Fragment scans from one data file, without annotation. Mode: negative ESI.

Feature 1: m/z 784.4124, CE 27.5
[
mass=61.988, height=100
]

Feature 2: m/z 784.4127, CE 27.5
[
mass=61.988, height=100
]

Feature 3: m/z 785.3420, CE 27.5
[
mass=61.988, height=19;
mass=73.029, height=2;
mass=88.988, height=2;
mass=99.926, height=12;
mass=116.929, height=100;
mass=117.020, height=4;
mass=117.929, height=5;
mass=209.118, height=3;
mass=279.233, height=3
]

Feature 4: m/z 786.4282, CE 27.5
[
mass=61.988, height=100
]

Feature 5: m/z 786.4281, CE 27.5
[
mass=61.988, height=100
]

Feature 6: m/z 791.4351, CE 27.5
[
mass=59.014, height=9;
mass=61.988, height=100;
mass=65.966, height=9;
mass=209.118, height=72;
mass=227.129, height=16;
mass=277.218, height=96;
mass=680.096, height=9;
mass=791.427, height=34
]

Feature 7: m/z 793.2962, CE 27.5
[
mass=73.029, height=4;
mass=99.926, height=11;
mass=116.929, height=100;
mass=116.972, height=3;
mass=117.019, height=7;
mass=117.929, height=6
]

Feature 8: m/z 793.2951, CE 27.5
[
mass=73.029, height=6;
mass=99.926, height=11;
mass=116.929, height=100;
mass=117.019, height=10;
mass=117.929, height=5
]

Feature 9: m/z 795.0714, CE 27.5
[
mass=96.960, height=14;
mass=98.956, height=5;
mass=99.926, height=54;
mass=100.927, height=3;
mass=115.921, height=42;
mass=116.929, height=100;
mass=117.929, height=5;
mass=141.936, height=7;
mass=184.918, height=5;
mass=242.960, height=6;
mass=243.967, height=4;
mass=255.029, height=6;
mass=260.970, height=6;
mass=261.978, height=7;
mass=283.025, height=8;
mass=285.040, height=5;
mass=365.947, height=5;
mass=366.953, height=4;
mass=513.013, height=3;
mass=751.080, height=16;
mass=752.082, height=3;
mass=795.072, height=12
]

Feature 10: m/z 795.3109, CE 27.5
[
mass=99.926, height=11;
mass=116.929, height=100;
mass=117.019, height=3;
mass=117.929, height=5
]

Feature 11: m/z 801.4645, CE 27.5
[
mass=59.014, height=3;
mass=61.988, height=100;
mass=71.014, height=4;
mass=83.050, height=3;
mass=89.024, height=2;
mass=163.113, height=3;
mass=201.113, height=26;
mass=209.118, height=69;
mass=210.122, height=4;
mass=227.129, height=8;
mass=235.082, height=6;
mass=253.093, height=10;
mass=277.217, height=77;
mass=278.220, height=8;
mass=445.207, height=2;
mass=513.308, height=3
]

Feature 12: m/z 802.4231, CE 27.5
[
mass=61.988, height=100
]

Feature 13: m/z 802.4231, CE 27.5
[
mass=61.988, height=100
]

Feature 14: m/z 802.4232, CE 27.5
[
mass=61.988, height=100;
mass=99.009, height=2;
mass=201.113, height=2;
mass=207.103, height=3;
mass=209.118, height=4;
mass=225.113, height=5;
mass=243.123, height=3;
mass=277.217, height=5;
mass=278.221, height=3;
mass=739.428, height=20;
mass=740.431, height=4
]

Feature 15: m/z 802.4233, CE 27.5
[
mass=61.988, height=100;
mass=99.009, height=2;
mass=163.113, height=2;
mass=181.124, height=3;
mass=207.102, height=3;
mass=225.113, height=4;
mass=277.217, height=7;
mass=278.221, height=2;
mass=739.427, height=25;
mass=740.431, height=5
]

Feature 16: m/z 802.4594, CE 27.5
[
mass=61.988, height=100
]

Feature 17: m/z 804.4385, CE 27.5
[
mass=61.988, height=100
]

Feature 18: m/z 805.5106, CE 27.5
[
mass=111.082, height=9;
mass=167.108, height=2;
mass=195.139, height=6;
mass=247.207, height=3;
mass=277.217, height=5;
mass=291.196, height=100;
mass=292.200, height=9
]

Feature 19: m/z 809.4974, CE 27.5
[
mass=61.988, height=88;
mass=70.989, height=94;
mass=70.993, height=100;
mass=277.215, height=69;
mass=674.707, height=75
]

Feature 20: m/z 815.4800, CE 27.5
[
mass=59.014, height=4;
mass=71.014, height=3;
mass=83.050, height=4;
mass=101.024, height=3;
mass=163.113, height=3;
mass=209.118, height=100;
mass=210.122, height=5;
mass=227.129, height=12;
mass=235.082, height=4;
mass=253.093, height=9;
mass=277.217, height=83;
mass=278.220, height=6;
mass=445.209, height=3
]

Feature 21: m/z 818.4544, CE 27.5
[
mass=61.988, height=100
]

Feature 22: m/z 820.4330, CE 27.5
[
mass=61.988, height=100
]

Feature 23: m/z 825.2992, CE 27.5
[
mass=61.988, height=3;
mass=93.035, height=3;
mass=121.030, height=17;
mass=136.077, height=19;
mass=163.004, height=2;
mass=165.019, height=100;
mass=166.022, height=4;
mass=265.098, height=3;
mass=592.208, height=4;
mass=636.198, height=22;
mass=637.200, height=4;
mass=668.225, height=39;
mass=669.228, height=8
]

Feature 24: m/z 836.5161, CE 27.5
[
mass=61.988, height=100
]

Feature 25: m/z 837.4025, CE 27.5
[
mass=112.040, height=18;
mass=135.069, height=17;
mass=164.108, height=100;
mass=165.112, height=4;
mass=182.119, height=4;
mass=226.108, height=25
]

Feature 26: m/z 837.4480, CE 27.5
[
mass=59.014, height=17;
mass=197.155, height=17;
mass=225.149, height=17;
mass=243.160, height=100;
mass=244.163, height=6;
mass=285.171, height=60;
mass=286.174, height=4;
mass=405.176, height=2
]

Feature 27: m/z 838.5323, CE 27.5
[
mass=61.988, height=100
]

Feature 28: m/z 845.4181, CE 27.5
[
mass=59.014, height=17;
mass=197.155, height=16;
mass=225.149, height=18;
mass=243.160, height=100;
mass=244.163, height=6;
mass=285.171, height=58;
mass=286.174, height=4
]

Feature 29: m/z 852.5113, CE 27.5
[
mass=61.988, height=100
]

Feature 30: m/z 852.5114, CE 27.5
[
mass=61.988, height=100
]

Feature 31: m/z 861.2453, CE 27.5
[
mass=83.050, height=5;
mass=97.066, height=3;
mass=137.097, height=2;
mass=163.113, height=5;
mass=179.144, height=3;
mass=195.139, height=18;
mass=223.134, height=17;
mass=227.035, height=9;
mass=229.050, height=4;
mass=239.129, height=3;
mass=241.144, height=100;
mass=242.148, height=5;
mass=255.030, height=21;
mass=256.036, height=2;
mass=257.045, height=2;
mass=283.155, height=46;
mass=284.032, height=40;
mass=284.158, height=3;
mass=285.040, height=40;
mass=286.043, height=3;
mass=489.104, height=63;
mass=490.107, height=7
]

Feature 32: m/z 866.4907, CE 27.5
[
mass=61.988, height=100
]

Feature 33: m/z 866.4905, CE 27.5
[
mass=61.988, height=100
]

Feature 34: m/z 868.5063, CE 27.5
[
mass=61.988, height=100
]

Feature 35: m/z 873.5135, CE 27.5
[
mass=61.988, height=46;
mass=116.928, height=18;
mass=262.761, height=18;
mass=277.217, height=100;
mass=286.850, height=19;
mass=341.233, height=79;
mass=396.449, height=21;
mass=484.379, height=17;
mass=597.745, height=17;
mass=873.515, height=47
]

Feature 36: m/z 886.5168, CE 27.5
[
mass=61.988, height=100
]

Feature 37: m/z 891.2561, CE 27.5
[
mass=83.050, height=4;
mass=97.066, height=3;
mass=163.113, height=6;
mass=179.144, height=4;
mass=195.139, height=18;
mass=223.134, height=17;
mass=241.144, height=100;
mass=242.148, height=6;
mass=255.030, height=2;
mass=271.025, height=4;
mass=283.155, height=54;
mass=284.159, height=4;
mass=299.020, height=6;
mass=300.027, height=4;
mass=314.043, height=6;
mass=315.051, height=11;
mass=519.114, height=16
]

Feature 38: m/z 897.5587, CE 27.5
[
mass=71.014, height=4;
mass=84.022, height=4;
mass=89.025, height=3;
mass=101.024, height=3;
mass=113.024, height=3;
mass=161.046, height=2;
mass=171.103, height=7;
mass=183.139, height=3;
mass=193.124, height=4;
mass=211.134, height=4;
mass=225.149, height=6;
mass=235.082, height=16;
mass=253.093, height=18;
mass=277.217, height=100;
mass=278.220, height=6;
mass=323.223, height=4;
mass=341.233, height=77;
mass=342.236, height=4;
mass=513.307, height=3;
mass=577.321, height=3;
mass=601.448, height=4
]

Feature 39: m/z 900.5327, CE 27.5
[
mass=71.014, height=79;
mass=125.973, height=71;
mass=148.048, height=65;
mass=160.875, height=76;
mass=341.233, height=71;
mass=352.802, height=71;
mass=396.212, height=71;
mass=410.270, height=68;
mass=419.736, height=73;
mass=461.545, height=74;
mass=511.167, height=100;
mass=840.081, height=78
]

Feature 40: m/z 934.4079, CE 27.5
[
mass=133.102, height=2;
mass=145.066, height=3;
mass=157.066, height=2;
mass=159.082, height=12;
mass=160.089, height=11;
mass=173.097, height=5;
mass=175.113, height=55;
mass=176.116, height=2;
mass=219.103, height=100;
mass=220.106, height=4
]

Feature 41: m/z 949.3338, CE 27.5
[
mass=227.035, height=30;
mass=255.030, height=39;
mass=256.036, height=4;
mass=284.032, height=43;
mass=285.040, height=10;
mass=447.093, height=100;
mass=448.096, height=6
]

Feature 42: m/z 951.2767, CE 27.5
[
mass=83.014, height=2;
mass=151.004, height=3;
mass=183.103, height=3;
mass=225.113, height=3;
mass=227.035, height=2;
mass=242.022, height=4;
mass=243.030, height=28;
mass=243.124, height=5;
mass=257.045, height=8;
mass=270.017, height=7;
mass=271.025, height=27;
mass=285.040, height=16;
mass=286.048, height=5;
mass=299.020, height=7;
mass=300.027, height=12;
mass=314.043, height=47;
mass=315.051, height=29;
mass=327.145, height=2;
mass=387.166, height=13;
mass=519.114, height=100;
mass=520.117, height=8;
mass=703.222, height=3
]

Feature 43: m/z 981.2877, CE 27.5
[
mass=183.103, height=3;
mass=202.027, height=3;
mass=225.113, height=4;
mass=230.022, height=4;
mass=243.123, height=5;
mass=258.017, height=10;
mass=285.040, height=2;
mass=286.012, height=27;
mass=287.017, height=2;
mass=301.035, height=19;
mass=314.007, height=3;
mass=327.144, height=3;
mass=329.030, height=67;
mass=330.037, height=12;
mass=344.053, height=11;
mass=345.061, height=10;
mass=387.166, height=11;
mass=534.102, height=2;
mass=549.125, height=100;
mass=550.128, height=8;
mass=593.131, height=2
]

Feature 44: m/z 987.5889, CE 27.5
[
mass=167.144, height=2;
mass=195.139, height=8;
mass=277.217, height=3;
mass=293.212, height=6;
mass=311.223, height=100;
mass=312.226, height=4;
mass=397.135, height=4
]

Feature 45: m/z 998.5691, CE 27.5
[
mass=69.904, height=100;
mass=69.908, height=66;
mass=454.220, height=41;
mass=694.472, height=51;
mass=708.161, height=41
]

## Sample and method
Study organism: Sedum alfredii
MS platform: Q Exactive
Data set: Reference metabolome of Sedum alfredii, several tissues, redundant spectra removed
